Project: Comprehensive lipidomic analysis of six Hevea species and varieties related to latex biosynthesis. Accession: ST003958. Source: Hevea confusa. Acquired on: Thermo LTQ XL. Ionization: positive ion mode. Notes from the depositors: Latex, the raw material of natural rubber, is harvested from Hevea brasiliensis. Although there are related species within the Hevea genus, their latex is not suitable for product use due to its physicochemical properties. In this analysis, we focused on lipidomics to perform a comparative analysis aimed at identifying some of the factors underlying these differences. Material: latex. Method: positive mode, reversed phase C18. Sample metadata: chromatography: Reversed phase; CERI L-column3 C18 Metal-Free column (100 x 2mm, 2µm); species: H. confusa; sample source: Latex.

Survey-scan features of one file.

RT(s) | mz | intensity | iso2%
4 | 221.1 | 4.6e3 | -
6 | 341.1 | 3.1e3 | -
11 | 233.7 | 1.3e3 | -
15 | 429.1 | 4.9e3 | -
19 | 341.1 | 4.0e3 | -
23 | 1146.6 | 2.4e3 | -
27 | 223.1 | 2.0e3 | -
30 | 341.1 | 4.1e3 | -
34 | 415.0 | 5.4e3 | -
37 | 223.1 | 2.1e3 | -
38 | 203.2 | 2.9e3 | -
39 | 355.1 | 9.2e3 | -
39 | 359.0 | 4.8e3 | -
39 | 503.1 | 3.7e3 | -
40 | 221.1 | 5.2e3 | -
40 | 281.1 | 2.3e3 | -
42 | 429.1 | 4.0e3 | -
44 | 1181.1 | 1.8e3 | -
48 | 341.1 | 4.2e3 | -
48 | 1146.6 | 2.4e3 | -
48 | 311.7 | 1.3e3 | -
51 | 219.2 | 2.3e3 | -
53 | 341.1 | 3.0e3 | -
54 | 299.1 | 5.9e3 | -
56 | 415.1 | 4.4e3 | -
57 | 281.1 | 4.6e3 | -
63 | 299.1 | 4.7e3 | -
66 | 485.4 | 7.7e3 | -
66 | 415.0 | 5.8e3 | -
66 | 341.1 | 3.9e3 | -
68 | 499.4 | 4.5e3 | -
70 | 455.1 | 5.8e3 | -
70 | 439.1 | 4.5e3 | -
70 | 222.0 | 4.4e3 | -
72 | 503.1 | 3.5e3 | -
72 | 228.1 | 2.1e3 | -
75 | 277.1 | 4.1e3 | -
77 | 298.2 | 5.3e3 | -
81 | 613.4 | 7.0e3 | -
81 | 743.4 | 6.6e3 | -
86 | 768.5 | 4.9e3 | -
86 | 896.6 | 3.6e3 | -
90 | 503.2 | 3.5e3 | -
90 | 1146.6 | 2.6e3 | -
90 | 467.3 | 4.7e3 | -
92 | 503.3 | 5.6e3 | -
93 | 223.1 | 2.5e3 | -
97 | 341.1 | 3.8e3 | -
98 | 415.0 | 5.5e3 | -
98 | 219.2 | 2.3e3 | -
100 | 216.1 | 2.5e3 | -
101 | 281.0 | 4.5e3 | -
101 | 223.1 | 3.1e3 | -
102 | 786.5 | 3.7e3 | -
103 | 341.1 | 2.6e3 | -
105 | 517.3 | 2.3e3 | -
105 | 219.2 | 2.2e3 | -
106 | 698.4 | 3.7e3 | -
108 | 755.5 | 3.2e3 | -
108 | 221.1 | 4.4e3 | -
108 | 223.1 | 2.6e3 | -
109 | 429.1 | 4.8e3 | -
109 | 1146.6 | 2.7e3 | -
110 | 355.1 | 8.8e3 | -
111 | 281.0 | 4.3e3 | -
111 | 786.5 | 2.8e3 | -
114 | 299.1 | 5.9e3 | -
120 | 1106.7 | 3.4e3 | -
120 | 503.1 | 2.6e3 | -
122 | 883.6 | 2.0e3 | -
124 | 299.1 | 5.1e3 | -
125 | 219.2 | 2.8e3 | -
129 | 281.0 | 3.2e3 | -
132 | 240.1 | 1.3e3 | -
132 | 281.1 | 4.3e3 | -
134 | 341.1 | 3.5e3 | -
134 | 851.5 | 4.3e3 | -
134 | 221.1 | 4.0e3 | -
137 | 850.5 | 8.6e3 | -
139 | 223.0 | 2.4e3 | -
139 | 221.1 | 4.9e3 | -
139 | 341.1 | 2.9e3 | -
141 | 1146.6 | 2.9e3 | -
142 | 359.0 | 3.5e3 | -
142 | 427.1 | 2.2e3 | -
144 | 503.1 | 7.7e3 | -
144 | 1303.3 | 1.8e3 | -
146 | 341.1 | 3.7e3 | -
149 | 1129.9 | 5.6e3 | -
150 | 359.0 | 3.3e3 | -
153 | 567.4 | 1.0e4 | -
153 | 581.4 | 3.8e3 | -
155 | 617.4 | 8.6e3 | -
156 | 341.1 | 3.8e3 | -
156 | 416.1 | 2.1e3 | -
157 | 239.1 | 2.0e3 | -
159 | 503.1 | 3.6e3 | -
161 | 1163.6 | 2.4e3 | -
162 | 219.2 | 2.9e3 | -
165 | 209.1 | 1.7e3 | -
